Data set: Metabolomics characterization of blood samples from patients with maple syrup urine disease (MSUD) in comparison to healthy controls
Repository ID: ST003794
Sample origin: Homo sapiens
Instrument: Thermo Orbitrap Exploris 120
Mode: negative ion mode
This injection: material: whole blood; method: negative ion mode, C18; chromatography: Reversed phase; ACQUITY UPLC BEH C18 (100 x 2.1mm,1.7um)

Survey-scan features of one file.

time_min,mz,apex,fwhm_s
4.13,164.839,4.5e5,4
4.15,96.959,2.2e6,2
4.15,320.161,4.2e5,3
4.15,91.006,3.8e5,8
4.16,128.891,3.7e6,7
4.16,139.006,3.1e5,18
4.16,130.983,1.6e6,4
4.16,90.986,7.7e5,2
4.16,203.844,7.5e5,125
4.16,89.008,3.4e5,6
4.17,120.954,1.6e6,3
4.17,163.897,6.8e5,108
4.17,164.839,4.2e5,4
4.17,243.171,4.1e5,3
4.17,89.039,3.5e5,2
4.18,91.019,7.8e5,2
4.18,80.974,3.0e6,4
4.19,102.956,2.3e6,6
4.19,110.898,5.1e5,31
4.19,289.102,1.1e6,3
4.19,223.848,6.8e5,93
4.19,333.091,4.7e5,3
4.20,613.225,3.2e5,2
4.21,108.901,7.7e5,13
4.21,844.894,3.5e5,3
4.21,197.859,3.4e5,10
4.21,92.927,3.7e6,8
4.21,120.954,1.5e6,8
4.21,130.983,1.5e6,7
4.22,110.925,2.1e6,10
4.22,80.974,2.8e6,1
4.22,197.756,3.3e5,9
4.24,644.262,3.6e5,2
4.24,241.119,1.5e6,3
4.25,90.987,7.6e5,3
4.25,293.114,1.8e6,3
4.26,89.039,3.1e5,3
4.27,111.019,1.4e6,9
4.27,92.927,3.7e6,2
4.27,989.361,5.0e5,2
4.28,80.974,3.1e6,3
4.28,91.019,7.8e5,3
4.28,197.859,3.0e5,3
4.29,330.167,3.3e5,3
4.30,111.019,1.4e6,4
4.30,197.755,3.4e5,3
4.31,80.974,3.3e6,3
4.33,267.073,1.5e6,69
4.33,162.841,5.4e5,3
4.33,660.310,3.8e5,3
4.34,102.956,2.2e6,7
4.34,91.000,3.4e5,9
4.34,279.081,3.1e5,3
4.34,167.833,3.0e5,28
4.34,108.901,8.2e5,4
4.34,751.313,5.6e5,3
4.34,197.758,3.0e5,2
4.35,436.172,4.1e5,3
4.35,501.284,3.4e5,4
4.35,80.974,2.8e6,1
4.35,164.839,4.7e5,7
4.35,139.006,3.7e5,31
4.35,89.039,3.2e5,2
4.36,80.974,3.1e6,2
4.36,601.283,4.0e5,2
4.36,110.925,2.1e6,1
4.36,96.959,2.0e6,8
4.36,89.008,3.2e5,4
4.38,112.985,3.7e6,7
4.38,255.822,2.7e6,138
4.38,130.983,1.6e6,6
4.38,178.977,1.3e6,134
4.38,321.095,3.6e5,3
4.38,127.869,3.1e5,56
4.39,217.108,5.3e5,3
4.39,197.756,3.1e5,4
4.41,110.925,2.3e6,6
4.41,80.974,3.2e6,3
4.41,91.019,7.5e5,2
4.41,89.039,3.2e5,4
4.42,112.985,3.5e6,1
4.42,130.983,1.6e6,2
4.42,102.956,2.3e6,5
4.42,203.128,4.9e5,2
4.43,538.287,3.3e5,3
4.43,111.019,1.5e6,12
4.43,164.839,5.0e5,8
4.43,378.167,4.1e5,3
4.44,131.070,5.4e5,4
4.45,108.901,9.5e5,6
4.46,161.849,4.0e5,89
4.47,80.974,3.2e6,4
4.47,163.846,3.9e5,85
4.48,116.928,3.3e6,9
4.48,102.956,2.4e6,4
4.49,112.985,3.8e6,4
4.49,110.925,2.4e6,2
4.49,96.969,1.1e6,14
4.49,197.858,3.5e5,12
4.49,159.981,3.5e5,29
4.49,177.844,8.8e5,129
4.49,154.898,5.6e5,126
4.50,372.214,8.3e5,3
4.50,197.755,3.3e5,3
4.50,197.097,5.9e5,3
4.50,672.320,3.3e5,2
4.51,112.985,3.7e6,3
4.52,80.974,3.4e6,2
4.52,102.956,2.3e6,3
4.52,201.113,5.4e5,3
4.52,275.104,5.1e5,3
4.53,80.974,3.3e6,1
4.53,110.925,2.4e6,3
4.55,110.925,2.4e6,2
4.55,102.956,2.3e6,1
4.56,112.985,3.3e6,2
4.56,227.038,5.2e5,5
4.57,112.985,3.4e6,4
4.57,82.971,1.5e6,50
4.58,300.193,4.7e5,3
4.58,110.925,2.5e6,3
4.59,80.974,3.6e6,3
4.59,392.146,3.4e5,2
4.59,112.985,3.4e6,2
4.61,116.928,3.2e6,7
4.61,102.956,2.3e6,2
4.62,277.156,5.9e5,3
4.62,287.143,5.7e5,3
4.62,358.198,5.3e5,3
4.62,159.981,3.3e5,5
4.62,444.246,3.1e5,2
4.63,209.045,4.5e5,5
4.64,112.985,3.6e6,3
4.64,451.328,8.6e5,3
4.64,80.974,3.6e6,2
4.64,514.324,3.5e6,3
4.64,211.830,4.8e5,67
4.65,110.925,2.6e6,5
4.65,197.858,3.4e5,15
4.65,96.959,1.7e6,18
4.65,120.954,1.8e6,21
4.65,119.946,1.4e6,20
4.66,96.969,9.2e5,3
4.67,165.055,2.7e6,4
4.67,119.049,2.9e5,3
4.68,80.974,3.7e6,3
4.68,171.102,5.2e5,3
4.68,184.097,3.6e5,3
4.68,215.092,3.9e5,3
4.69,112.985,3.6e6,5
4.69,130.983,1.8e6,25
4.69,211.113,1.4e6,4
4.69,110.925,2.9e6,3
4.69,130.086,2.1e6,44
4.69,96.969,9.2e5,44
4.69,570.798,7.9e5,2
4.69,167.833,3.2e5,5
4.70,560.239,3.4e5,3
4.71,80.974,3.7e6,1
4.71,102.956,2.4e6,1
4.71,164.839,5.2e5,6
4.71,116.927,2.9e6,2
4.71,967.884,5.3e5,5
4.71,181.838,3.4e5,96
4.72,372.214,3.3e5,4
4.73,968.385,6.2e5,5
4.73,80.974,3.5e6,2
4.74,89.008,3.1e5,12
4.74,358.198,2.6e6,3
4.74,102.956,2.6e6,5
4.74,108.901,1.0e6,18
4.76,90.987,8.0e5,6
4.77,80.974,3.3e6,1
4.77,731.346,3.5e5,4
4.77,116.927,2.9e6,6
4.78,80.974,3.8e6,2
4.78,112.985,3.2e6,2
4.79,150.953,3.0e5,3
4.79,111.019,1.5e6,15
4.80,108.901,1.2e6,5
4.80,818.324,5.6e5,3
4.80,89.039,3.3e5,18
4.81,119.946,1.6e6,13
4.82,167.833,3.6e5,2
4.82,110.925,3.0e6,4
4.83,80.974,3.8e6,2
4.83,184.097,1.3e6,3
4.86,112.985,3.6e6,2
4.87,298.028,2.9e5,2
4.88,111.019,1.6e6,24
4.89,500.272,3.9e5,3
4.90,80.974,3.9e6,5
4.90,173.081,2.3e6,3
4.90,218.082,7.6e5,3
4.90,197.756,3.7e5,36
4.90,231.028,3.3e5,3
4.90,274.112,3.2e5,4
4.91,116.071,7.2e5,100
4.91,116.927,2.8e6,7
4.91,108.901,1.1e6,5
